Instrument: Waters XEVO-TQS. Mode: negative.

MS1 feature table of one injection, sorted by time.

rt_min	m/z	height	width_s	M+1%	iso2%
12.23	217.027	1.4e6	21	-	-
12.23	216.514	1.1e6	18	-	-
12.23	196.092	1.0e6	16	-	-
12.23	66.253	9.6e5	21	-	-
12.23	221.124	7.8e5	24	-	-
12.23	164.978	5.2e5	29	-	-
12.27	194.491	7.7e5	24	-	-
12.27	137.000	7.0e5	13	-	-
12.27	245.195	6.1e5	26	-	-
12.31	117.281	2.1e6	13	-	-
12.31	116.448	1.3e6	24	-	-
12.31	216.899	1.3e6	18	-	-
12.31	117.345	1.2e6	45	-	-
12.31	217.283	1.1e6	21	-	-
12.31	117.857	5.5e5	16	-	-
12.31	135.015	5.2e5	24	-	-
12.31	287.063	4.8e5	16	-	-
12.36	94.552	2.0e6	18	-	-
12.36	154.990	1.8e6	26	-	-
12.36	232.775	1.5e6	18	-	-
12.36	336.996	1.4e6	18	-	-
12.36	118.561	1.0e6	37	-	-
12.36	255.246	9.8e5	29	-	-
12.36	195.324	9.2e5	13	-	-
12.36	156.975	8.0e5	63	-	-
12.36	196.540	6.0e5	26	-	-
12.36	220.548	5.9e5	21	-	-
12.40	95.256	2.1e6	13	-	-
12.40	336.868	1.5e6	37	-	-
12.40	196.476	1.0e6	21	-	-
12.40	256.911	9.6e5	18	-	-
12.40	176.950	8.6e5	34	-	-
12.40	195.580	7.7e5	32	-	-
12.40	277.204	7.3e5	18	-	-
12.40	232.455	7.1e5	26	-	-
12.40	159.024	5.5e5	24	-	-
12.40	266.833	5.4e5	29	-	-
12.40	386.736	4.6e5	18	-	-
12.45	195.068	2.5e6	11	-	-
12.45	173.300	2.4e6	13	-	-
12.45	172.404	2.1e6	13	-	-
12.45	232.711	1.9e6	21	-	-
12.45	194.427	1.9e6	34	-	-
12.45	233.096	1.8e6	11	-	-
12.45	232.839	1.8e6	21	-	-
12.45	336.740	1.5e6	11	-	-
12.45	195.260	1.2e6	37	-	-
12.45	337.188	1.2e6	24	-	-
12.45	258.703	8.1e5	21	-	-
12.45	175.285	8.0e5	37	-	-
12.45	174.261	5.2e5	18	-	-
12.45	272.851	5.2e5	21	-	-
12.49	232.391	1.1e6	18	-	-
12.49	258.895	1.0e6	11	-	-
12.49	96.729	9.3e5	37	-	-
12.49	119.201	8.9e5	53	-	-
12.49	198.653	6.6e5	13	-	-
12.53	58.506	2.4e6	29	-	-
12.53	118.945	1.4e6	32	-	-
12.53	208.704	1.2e6	18	-	-
12.53	66.253	8.5e5	24	-	-
12.53	273.491	7.0e5	18	-	-
12.53	140.521	5.3e5	13	-	-
12.58	194.876	1.9e6	13	-	-
12.58	336.676	1.7e6	16	-	-
12.58	141.161	1.3e6	47	-	-
12.58	210.945	1.3e6	21	-	-
12.58	336.356	8.9e5	21	-	-
12.62	172.660	4.1e6	16	-	-
12.62	233.224	1.8e6	13	-	-
12.62	209.088	1.6e6	16	-	-
12.62	208.960	9.6e5	53	-	-
12.62	258.511	8.5e5	37	-	-
12.62	221.252	8.2e5	18	-	-
12.62	337.316	5.5e5	21	-	-
12.62	179.062	5.0e5	29	-	-
12.62	217.347	4.0e5	21	-	-
12.62	304.860	3.5e5	26	-	-
12.62	175.349	3.2e5	26	-	-
12.67	172.596	3.2e6	21	-	-
12.67	173.236	2.6e6	16	-	-
12.67	140.649	1.5e6	32	-	-
12.67	336.484	1.2e6	21	-	-
12.67	166.962	1.2e6	34	-	-
12.67	234.952	7.8e5	21	-	-
12.67	254.798	7.3e5	18	-	-
12.67	178.742	5.6e5	37	-	-
12.71	141.097	1.5e6	32	-	-
12.71	217.091	1.4e6	24	-	-
12.71	184.824	1.2e6	16	-	-
12.71	118.753	1.1e6	21	-	-
12.71	167.282	1.0e6	66	-	-
12.71	386.672	9.0e5	13	-	-
12.71	336.420	8.9e5	16	-	-
12.71	336.548	7.8e5	45	-	-
12.71	185.144	6.2e5	21	-	-
12.75	117.217	2.5e6	32	-	-
12.75	116.833	2.3e6	13	-	-
12.75	116.897	2.2e6	34	-	-
12.75	173.685	1.1e6	24	-	-
12.75	196.668	8.8e5	18	-	-
12.75	99.162	4.4e5	21	-	-
12.75	208.576	3.6e5	24	-	-
12.80	194.555	1.6e6	47	-	-
12.80	292.697	1.5e6	29	-	-
12.80	197.372	1.0e6	21	-	-
12.80	292.761	7.7e5	16	-	-
12.80	173.877	7.4e5	16	-	-
12.80	156.783	6.1e5	18	-	-
12.80	59.914	4.9e5	18	-	-
12.80	235.016	4.7e5	32	-	-
12.84	172.468	2.7e6	13	-	-
12.84	117.345	1.4e6	18	-	-
12.84	119.137	1.1e6	32	-	-
12.84	255.310	1.0e6	16	-	-
12.84	197.308	9.8e5	18	-	-
12.84	196.796	8.6e5	37	-	-
12.84	61.835	8.0e5	13	-	-
12.84	176.886	7.4e5	16	-	-
12.84	210.817	7.3e5	24	-	-
12.84	232.519	6.7e5	37	-	-
12.84	396.402	4.9e5	21	-	-
12.89	173.236	2.4e6	26	-	-
12.89	141.225	1.4e6	37	-	-
12.89	196.732	1.3e6	16	-	-
12.89	197.116	1.1e6	18	-	-
12.89	234.632	8.7e5	24	-	-
12.89	244.939	5.6e5	26	-	-
12.89	121.954	5.4e5	24	-	-
12.93	216.771	1.4e6	24	-	-
12.93	233.224	1.4e6	47	-	-
12.93	197.052	1.4e6	26	-	-
12.93	166.514	1.1e6	24	-	-
12.93	258.639	1.1e6	21	-	-
12.93	165.042	7.7e5	26	-	-
12.93	156.847	4.9e5	34	-	-
12.97	166.770	1.2e6	18	-	-
12.97	273.747	8.6e5	26	-	-
12.97	287.063	4.3e5	32	-	-
12.97	165.106	4.3e5	16	-	-
13.02	154.542	1.3e6	40	-	-
13.02	154.414	9.4e5	21	-	-
13.02	283.094	8.5e5	58	-	-
13.02	61.771	8.0e5	29	-	-
13.02	157.103	7.1e5	32	-	-
13.02	199.037	6.7e5	29	-	-
13.02	276.692	6.4e5	18	-	-
13.02	257.039	5.5e5	18	-	-
13.06	232.647	1.4e6	32	-	-
13.06	175.157	1.3e6	42	-	-
13.06	175.029	1.3e6	29	-	-
13.06	175.093	1.0e6	50	-	-
13.06	154.478	8.6e5	45	-	-
13.06	195.196	7.3e5	16	-	-
13.06	259.087	6.6e5	21	-	-
13.06	195.900	5.4e5	21	-	-
13.06	386.736	5.2e5	16	-	-
13.10	173.172	4.4e6	11	-	-
13.10	217.283	1.2e6	29	-	-
13.10	292.633	1.1e6	32	-	-
13.10	283.478	8.2e5	16	-	-
13.10	305.052	7.8e5	32	-	-
13.10	195.964	6.6e5	58	-	-
13.10	164.850	4.7e5	13	-	-
13.15	216.899	2.7e6	16	-	-
13.15	197.180	1.6e6	24	-	-
13.15	167.154	1.5e6	34	-	-
13.15	286.743	1.2e6	18	-	-
13.15	119.201	1.1e6	42	-	-
13.15	254.862	7.8e5	16	-	-
13.15	293.017	7.2e5	29	-	-
13.19	116.961	3.7e6	29	-	-
13.19	304.668	1.4e6	26	-	-
13.19	254.734	1.1e6	16	-	-
13.19	156.975	9.4e5	29	-	-
13.19	118.753	8.5e5	34	-	-
13.19	286.807	7.6e5	40	-	-
13.19	259.151	7.6e5	29	-	-
13.19	234.824	7.5e5	13	-	-
13.19	267.154	5.2e5	26	-	-
13.24	117.025	2.8e6	26	-	-
13.24	117.153	2.4e6	24	-	-
13.24	174.901	1.6e6	74	-	-
13.24	336.356	1.1e6	18	-	-
13.24	194.363	8.1e5	42	-	-
13.24	61.835	5.8e5	29	-	-
13.24	227.014	5.1e5	29	-	-
13.24	72.784	4.3e5	26	-	-
13.28	117.089	2.6e6	26	-	-
13.28	118.817	9.0e5	42	-	-
13.28	300.635	6.5e5	26	-	-
13.28	337.188	5.5e5	16	-	-
13.28	122.082	4.9e5	26	-	-
13.32	195.068	1.9e6	16	-	-
13.32	292.889	1.4e6	18	-	-
13.32	166.642	1.3e6	29	-	-
13.32	209.152	1.2e6	26	-	-
13.32	195.132	1.2e6	40	-	-
13.32	82.772	7.9e5	45	-	-
13.32	179.126	7.5e5	40	-	-
13.32	272.723	5.1e5	21	-	-
13.32	149.036	3.8e5	21	-	-
13.37	94.808	3.1e6	50	-	-
13.37	232.583	2.3e6	16	-	-
13.37	217.091	2.1e6	55	-	-
13.37	336.804	1.9e6	16	-	-
13.37	141.289	1.1e6	18	-	-
13.37	173.749	1.1e6	21	-	-
13.37	118.945	9.7e5	58	-	-
13.37	336.932	9.1e5	24	-	-
13.37	336.740	6.9e5	29	-	-
13.41	336.484	1.1e6	18	-	-
13.41	118.881	1.1e6	13	-	-
13.41	336.548	8.6e5	18	-	-
13.41	173.877	7.3e5	34	-	-
13.41	173.621	7.1e5	42	-	-
13.41	177.014	6.9e5	16	-	-
13.46	117.281	2.8e6	13	-	-
13.46	94.744	2.5e6	42	-	-
13.46	216.835	2.1e6	13	-	-
13.46	232.903	1.3e6	21	-	-
13.46	255.054	7.8e5	50	-	-
13.46	259.023	3.9e5	16	-	-
13.50	117.217	3.5e6	11	-	-
13.50	173.108	3.3e6	24	-	-
13.50	116.448	1.5e6	24	-	-
13.50	216.578	1.5e6	74	-	-
13.50	140.777	1.4e6	24	-	-
13.50	232.647	1.2e6	13	-	-
13.50	140.521	8.1e5	21	-	-
13.50	195.324	6.6e5	21	-	-
13.54	172.724	3.4e6	16	-	-
13.54	175.285	8.7e5	42	-	-
13.54	258.831	8.6e5	50	-	-
13.54	255.246	8.4e5	18	-	-
13.54	208.704	7.5e5	32	-	-
13.54	208.832	6.7e5	21	-	-
13.54	209.024	6.3e5	26	-	-
13.54	200.701	5.1e5	16	-	-
13.59	95.128	2.7e6	26	-	-
13.59	154.478	1.9e6	26	-	-
13.59	196.860	1.1e6	34	-	-
13.59	65.549	1.1e6	24	-	-
13.59	173.428	9.2e5	18	-	-
13.63	154.798	3.0e6	11	-	-
13.63	94.488	2.8e6	21	-	-
13.63	154.670	2.3e6	16	-	-
13.63	195.708	1.6e6	18	-	-
13.63	154.862	1.5e6	16	-	-
13.63	61.771	8.6e5	26	-	-
13.63	200.958	6.1e5	42	-	-
13.63	305.180	6.0e5	26	-	-
13.68	140.841	1.8e6	26	-	-
13.68	116.576	1.8e6	16	-	-
13.68	216.642	1.7e6	26	-	-
13.68	194.619	1.5e6	40	-	-
13.68	194.940	1.5e6	58	-	-
13.68	141.097	1.3e6	21	-	-
13.68	216.707	1.1e6	61	-	-
13.68	292.953	8.0e5	42	-	-
13.68	61.899	7.2e5	26	-	-
13.68	255.182	7.0e5	13	-	-
13.68	184.888	3.8e5	18	-	-
13.72	173.044	4.1e6	29	-	-
13.72	95.320	1.7e6	21	-	-
13.72	119.009	1.1e6	29	-	-
13.72	172.340	7.9e5	34	-	-
13.76	172.980	4.2e6	24	-	-
13.76	173.236	2.7e6	11	-	-
13.76	167.090	1.8e6	29	-	-
13.76	119.137	1.3e6	13	-	-
13.76	140.585	1.3e6	21	-	-
13.76	216.514	7.9e5	29	-	-
13.81	173.300	2.1e6	18	-	-
13.81	167.154	1.4e6	11	-	-
13.81	156.847	4.9e5	29	-	-
13.81	156.143	4.5e5	24	-	-
13.85	166.962	1.9e6	21	-	-
13.85	154.734	1.7e6	45	-	-
13.85	232.839	1.4e6	29	-	-
13.85	220.996	1.4e6	8	-	-
13.85	200.894	6.4e5	34	-	-
13.85	220.868	6.0e5	13	-	-
13.90	216.771	1.8e6	16	-	-
13.90	194.427	1.3e6	32	-	-
13.90	140.649	7.7e5	37	-	-
13.90	58.442	7.1e5	34	-	-
13.94	216.899	2.8e6	18	-	-
13.94	116.897	2.1e6	21	-	-
13.94	217.155	1.8e6	21	-	-
13.94	140.713	1.4e6	42	-	-
13.94	116.512	1.4e6	37	-	-
13.94	119.073	1.1e6	24	-	-
13.94	292.825	8.3e5	50	-	-
13.94	305.052	6.9e5	26	-	-
13.94	232.455	5.0e5	29	-	-
13.94	272.915	4.2e5	21	-	-
13.98	232.519	2.2e6	18	-	-
13.98	118.753	1.6e6	13	-	-
13.98	141.033	1.4e6	84	-	-
13.98	232.583	1.3e6	37	-	-
13.98	202.878	1.2e6	24	-	-
13.98	337.060	1.0e6	69	-	-
13.98	255.118	8.4e5	53	-	-
13.98	200.829	7.2e5	32	-	-
13.98	254.798	6.5e5	42	-	-
13.98	96.537	5.4e5	21	-	-
13.98	156.783	5.1e5	13	-	-
14.03	232.647	1.7e6	18	-	-
14.03	173.941	6.7e5	40	-	-
14.03	311.005	6.2e5	26	-	-
14.03	198.781	5.5e5	16	-	-
14.07	172.532	3.1e6	13	-	-
14.07	175.157	1.3e6	16	-	-
14.07	72.848	9.6e5	16	-	-
14.07	149.164	8.4e5	29	-	-
14.07	335.716	8.0e5	29	-	-
14.07	273.683	8.0e5	26	-	-
14.07	196.604	6.4e5	13	-	-
14.07	304.668	5.9e5	32	-	-
14.07	348.711	5.6e5	21	-	-
14.07	209.088	5.2e5	18	-	-
14.07	221.124	3.4e5	13	-	-
14.12	116.704	1.9e6	32	-	-
14.12	140.905	1.7e6	29	-	-
14.12	337.188	7.6e5	37	-	-
14.12	174.517	6.9e5	21	-	-
14.12	134.951	5.3e5	16	-	-
14.12	255.374	5.3e5	16	-	-
14.12	272.339	5.2e5	18	-	-
14.16	166.834	2.6e6	16	-	-
14.16	141.289	1.8e6	11	-	-
14.16	208.832	1.3e6	16	-	-
14.16	173.813	1.3e6	18	-	-
14.16	336.740	8.4e5	26	-	-
14.16	157.295	8.3e5	18	-	-
14.16	179.254	7.8e5	26	-	-
14.20	117.217	2.3e6	55	-	-
14.20	233.160	1.8e6	11	-	-
14.20	194.812	1.7e6	18	-	-
14.20	208.768	1.2e6	16	-	-
14.20	173.685	1.1e6	55	-	-
14.20	132.646	5.6e5	26	-	-
14.20	197.308	5.3e5	16	-	-
14.20	266.897	5.1e5	37	-	-
14.25	117.089	3.7e6	32	-	-
14.25	116.961	2.6e6	26	-	-
14.25	116.769	2.3e6	26	-	-
14.25	117.281	1.7e6	13	-	-
14.25	166.706	1.6e6	24	-	-
14.25	255.310	1.1e6	50	-	-
14.25	292.953	9.6e5	18	-	-
14.25	168.947	9.5e5	16	-	-
14.25	293.017	8.4e5	16	-	-
14.25	233.288	8.2e5	24	-	-
14.25	173.749	7.0e5	34	-	-
14.25	118.561	6.8e5	42	-	-
14.29	154.926	2.6e6	18	-	-
14.29	155.310	1.1e6	21	-	-
14.29	178.678	6.3e5	21	-	-
14.33	165.042	1.8e6	21	-	-
14.33	154.606	1.8e6	21	-	-
14.33	174.581	1.4e6	26	-	-
14.33	336.676	1.4e6	26	-	-
14.33	233.224	1.3e6	32	-	-
14.33	201.982	4.0e5	26	-	-
14.38	232.775	1.9e6	24	-	-
14.38	216.514	1.2e6	13	-	-
14.38	174.645	9.9e5	21	-	-
14.42	217.219	2.2e6	11	-	-
14.42	233.096	1.3e6	95	-	-
14.42	292.761	1.3e6	16	-	-
14.42	141.417	4.8e5	32	-	-
14.42	174.069	4.0e5	24	-	-
14.47	95.000	2.9e6	21	-	-
14.47	175.221	1.3e6	13	-	-
14.47	174.837	1.2e6	42	-	-
14.47	174.773	1.1e6	76	-	-
14.47	217.347	1.1e6	24	-	-
14.47	157.167	1.1e6	32	-	-
14.47	208.896	1.0e6	29	-	-
14.47	235.016	9.7e5	34	-	-
14.47	64.780	9.0e5	16	-	-
14.47	254.990	8.7e5	24	-	-
14.47	304.988	7.5e5	24	-	-
14.47	336.612	6.2e5	26	-	-
14.51	232.839	2.2e6	11	-	-
14.51	232.967	1.4e6	13	-	-
14.51	336.932	1.3e6	74	-	-
14.51	286.679	8.2e5	24	-	-
14.51	220.548	6.1e5	16	-	-
14.51	133.030	5.1e5	24	-	-
14.51	160.880	4.4e5	26	-	-
14.55	283.158	9.5e5	111	-	-
14.55	175.093	9.2e5	21	-	-
14.55	97.049	6.2e5	24	-	-
14.55	305.052	6.0e5	26	-	-
14.55	200.894	5.8e5	34	-	-
14.55	282.902	5.4e5	21	-	-
14.60	217.027	2.1e6	26	-	-
